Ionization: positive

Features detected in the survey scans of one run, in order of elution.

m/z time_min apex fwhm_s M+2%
595.401 4.30 3.9e1 3 -
1246.246 4.30 2.3e1 3 -
1837.384 4.30 5.8e1 2 -
945.151 4.30 1.3e1 4 -
594.160 4.31 3.3e1 5 -
577.154 4.33 5.1e1 9 -
621.621 4.33 1.4e1 3 -
593.148 4.35 3.2e1 3 -
141.959 4.35 3.1e1 6 -
111.021 4.36 2.7e1 6 -
332.221 4.37 2.1e1 4 -
145.935 4.37 1.4e1 5 -
1513.383 4.40 4.6e1 2 -
567.154 4.40 2.7e1 3 -
810.118 4.41 4.1e1 3 -
158.001 4.41 1.6e1 5 -
115.967 4.41 1.2e1 6 -
774.234 4.41 1.1e1 3 -
1435.305 4.41 3.0e1 3 -
177.056 4.41 1.3e1 3 -
235.182 4.42 4.5e1 3 -
663.126 4.42 3.9e1 4 -
316.230 4.42 2.1e1 3 -
624.168 4.43 5.0e1 4 -
785.189 4.43 4.0e1 3 -
1249.335 4.43 3.9e1 3 -
1466.282 4.43 3.1e1 3 -
1464.261 4.43 2.7e1 4 -
657.165 4.43 2.6e1 3 -
484.232 4.43 2.5e1 3 -
803.188 4.43 2.1e1 4 -
801.181 4.44 4.4e1 6 -
820.206 4.44 3.7e1 4 -
1305.272 4.44 3.4e1 3 -
373.250 4.44 3.3e1 5 -
647.146 4.45 6.6e1 4 -
219.102 4.45 4.9e1 3 -
1304.229 4.45 2.6e1 4 -
796.403 4.46 1.7e1 4 -
102.090 4.46 1.3e1 12 -
130.007 4.47 1.4e1 3 -
155.035 4.49 1.5e1 3 -
112.015 4.49 1.4e1 6 -
130.964 4.50 5.2e1 6 -
374.231 4.52 5.6e1 3 -
514.894 4.52 1.5e1 3 -
110.018 4.52 1.3e1 9 -
783.138 4.52 1.2e1 3 -
593.151 4.52 4.8e1 3 -
701.141 4.52 1.3e1 4 -
682.135 4.53 5.6e1 4 -
597.171 4.53 3.7e1 5 -
201.124 4.53 2.5e1 4 -
578.163 4.53 1.8e1 4 -
154.998 4.56 1.6e1 6 -
112.959 4.56 1.5e1 9 -
102.013 4.56 1.4e1 13 -
128.953 4.57 4.4e1 11 -
711.176 4.57 3.7e1 3 -
158.003 4.57 2.5e1 11 -
496.213 4.57 5.7e1 3 -
435.125 4.57 5.0e1 3 -
772.027 4.57 1.3e1 2 -
111.985 4.58 1.7e1 3 -
130.968 4.59 4.7e1 19 -
788.213 4.60 6.2e1 4 -
316.226 4.60 3.5e1 2 -
461.762 4.60 3.2e1 3 -
581.142 4.63 6.5e1 3 -
128.950 4.63 4.0e1 8 -
141.959 4.63 3.9e1 16 -
488.308 4.64 1.3e1 3 -
137.059 4.66 4.5e1 3 -
543.182 4.66 4.5e1 2 -
158.006 4.66 2.1e1 5 -
112.014 4.66 1.2e1 10 -
756.183 4.67 1.5e1 3 -
597.166 4.68 1.7e1 2 -
165.060 4.70 4.4e1 2 -
102.015 4.70 1.4e1 6 -
171.990 4.71 1.1e1 10 -
130.009 4.72 1.4e1 5 -
533.200 4.74 2.7e1 3 -
141.962 4.74 4.1e1 4 -
111.985 4.74 1.3e1 6 -
557.141 4.74 1.3e1 6 -
578.157 4.76 2.6e1 6 -
169.977 4.76 1.4e1 11 -
479.110 4.77 4.4e1 3 -
340.081 4.77 3.4e1 3 -
177.066 4.77 1.2e1 4 -
128.954 4.79 3.7e1 4 -
186.955 4.79 3.4e1 9 -
130.970 4.80 3.9e1 6 -
111.984 4.80 2.1e1 4 -
158.004 4.81 3.1e1 9 -
758.019 4.83 5.8e1 2 -
112.019 4.83 1.2e1 3 -
579.157 4.84 1.2e1 5 -
815.199 4.85 3.0e1 4 -
679.087 4.85 3.6e1 3 -
147.045 4.86 5.3e1 4 -
1624.327 4.86 3.9e1 3 -
678.072 4.86 3.4e1 4 -
211.131 4.86 1.4e1 3 -
795.116 4.87 5.4e1 4 -
812.666 4.87 3.3e1 4 -
1511.398 4.88 5.7e1 3 -
1264.339 4.88 3.7e1 3 -
763.163 4.88 3.0e1 4 -
776.695 4.88 1.6e1 4 -
102.091 4.88 1.4e1 10 -
793.183 4.89 6.3e1 5 -
1543.412 4.89 5.7e1 3 -
1564.313 4.89 3.3e1 3 -
413.562 4.89 1.5e1 3 -
797.664 4.90 5.3e1 5 -
1565.348 4.90 4.3e1 3 -
785.190 4.90 3.9e1 3 -
784.167 4.90 2.3e1 4 -
875.602 4.90 1.2e1 4 -
729.513 4.90 2.0e1 4 -
186.960 4.91 3.0e1 7 -
625.165 4.92 3.5e1 4 -
463.119 4.94 5.0e1 3 -
641.171 4.94 1.7e1 5 -
156.971 4.96 1.2e1 9 -
607.150 4.96 1.6e1 5 -
115.962 4.96 1.3e1 4 -
182.979 4.97 1.6e1 4 -
579.172 4.98 4.3e1 4 -
581.155 4.98 4.2e1 4 -
596.160 4.98 3.1e1 7 -
594.271 4.98 2.2e1 5 -
111.978 4.98 1.4e1 9 -
182.191 4.99 6.5e1 4 -
348.073 4.99 1.5e1 5 -
700.186 5.00 3.6e1 3 -
624.291 5.00 1.7e1 4 -
130.967 5.01 5.9e1 62 -
128.950 5.01 4.7e1 9 -
795.410 5.01 1.2e1 4 -
110.013 5.01 1.2e1 4 -
112.014 5.02 1.5e1 9 -
437.143 5.03 2.3e1 2 -
702.145 5.05 1.7e1 4 -
331.079 5.06 3.3e1 3 -
597.164 5.07 1.3e1 7 -
589.183 5.07 4.7e1 3 -
610.189 5.07 4.1e1 2 -
158.002 5.07 2.9e1 10 -
102.091 5.07 1.3e1 4 -
131.083 5.08 1.8e1 3 -
611.166 5.08 1.6e1 5 -
169.972 5.10 1.3e1 8 -
163.061 5.11 3.5e1 3 -
145.049 5.12 2.2e1 5 -
130.006 5.12 1.2e1 5 -
177.051 5.13 2.6e1 4 -
763.177 5.13 1.5e1 5 -
789.181 5.14 1.3e1 4 -
793.174 5.15 1.2e1 3 -
787.201 5.16 6.5e1 5 -
317.028 5.16 5.9e1 4 -
774.230 5.16 3.1e1 5 -
111.985 5.16 1.7e1 5 -
102.013 5.18 1.3e1 12 -
100.509 5.18 1.2e1 11 -
102.096 5.19 1.1e1 6 -
433.113 5.21 5.9e1 5 -
110.018 5.21 1.7e1 15 -
128.952 5.22 5.3e1 24 -
113.963 5.23 5.2e1 9 -
191.145 5.23 4.5e1 3 -
786.200 5.23 2.4e1 4 -
112.955 5.24 1.3e1 3 -
105.035 5.25 4.5e1 3 -
123.047 5.25 3.1e1 3 -
892.194 5.28 3.0e1 3 -
843.147 5.28 1.3e1 2 -
158.004 5.29 2.9e1 9 -
830.186 5.29 2.9e1 6 -
592.050 5.30 5.8e1 3 -
1531.290 5.30 4.7e1 3 -
1009.224 5.30 3.8e1 3 -
332.090 5.30 2.1e1 3 -
496.454 5.30 1.7e1 4 -
354.094 5.31 6.4e1 4 -
757.197 5.31 3.6e1 4 -
590.069 5.31 2.3e1 4 -
1017.254 5.31 2.2e1 2 -
525.121 5.32 4.6e1 4 -
757.181 5.32 3.7e1 3 -
469.047 5.33 2.9e1 4 -
1007.195 5.33 2.4e1 4 -
949.121 5.34 1.2e1 4 -
845.203 5.35 5.4e1 2 -
805.256 5.36 1.3e1 2 -
113.966 5.37 5.6e1 7 -
141.960 5.37 4.3e1 44 -
